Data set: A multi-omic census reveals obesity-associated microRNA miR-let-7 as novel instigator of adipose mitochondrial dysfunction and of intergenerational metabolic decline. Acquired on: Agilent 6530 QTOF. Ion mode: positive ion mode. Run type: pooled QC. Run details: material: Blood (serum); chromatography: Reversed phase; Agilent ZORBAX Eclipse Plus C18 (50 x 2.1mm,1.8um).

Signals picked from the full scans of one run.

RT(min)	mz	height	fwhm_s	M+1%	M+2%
6.95	162.906	7.0e2	7	-	-
6.95	217.106	1.3e3	16	-	-
6.95	90.508	1.1e3	7	-	-
6.95	422.331	8.9e2	3	-	-
6.95	65.020	8.2e2	9	-	-
6.96	145.111	1.0e3	4	-	-
6.96	1013.664	7.7e2	12	49	-
6.96	353.241	6.9e2	2	-	-
6.97	518.322	2.8e3	4	41	-
6.97	454.295	1.3e3	3	-	-
6.98	319.225	1.1e3	7	-	-
6.98	257.303	8.1e2	11	-	-
6.98	452.518	2.9e3	2	29	-
6.98	899.442	1.0e3	10	-	-
6.99	455.308	1.3e3	6	28	-
6.99	64.080	1.0e3	4	-	-
6.99	297.240	7.9e2	6	-	-
6.99	327.209	7.0e2	3	-	-
7.00	493.150	3.3e3	2	40	-
7.00	555.319	2.5e3	1	-	-
7.00	124.087	9.4e2	8	-	-
7.00	325.226	3.0e3	2	-	-
7.00	59.062	1.8e3	3	-	-
7.00	366.241	1.7e3	2	-	-
7.00	305.135	8.2e2	1	-	-
7.00	707.464	7.9e2	2	-	-
7.01	416.295	7.6e2	5	-	-
7.01	80.975	7.4e2	2	-	-
7.01	145.076	1.7e3	2	-	-
7.01	145.116	9.1e2	3	-	-
7.02	546.355	1.2e3	5	-	-
7.03	261.131	8.9e2	2	-	-
7.03	1020.759	7.1e2	11	-	-
7.03	238.179	1.3e3	3	-	-
7.04	340.358	1.7e3	13	-	-
7.04	221.155	1.4e3	4	-	-
7.04	980.580	7.5e2	5	67	-
7.04	455.302	8.5e2	2	-	-
7.05	862.521	1.2e3	3	-	-
7.05	145.110	9.1e2	3	-	-
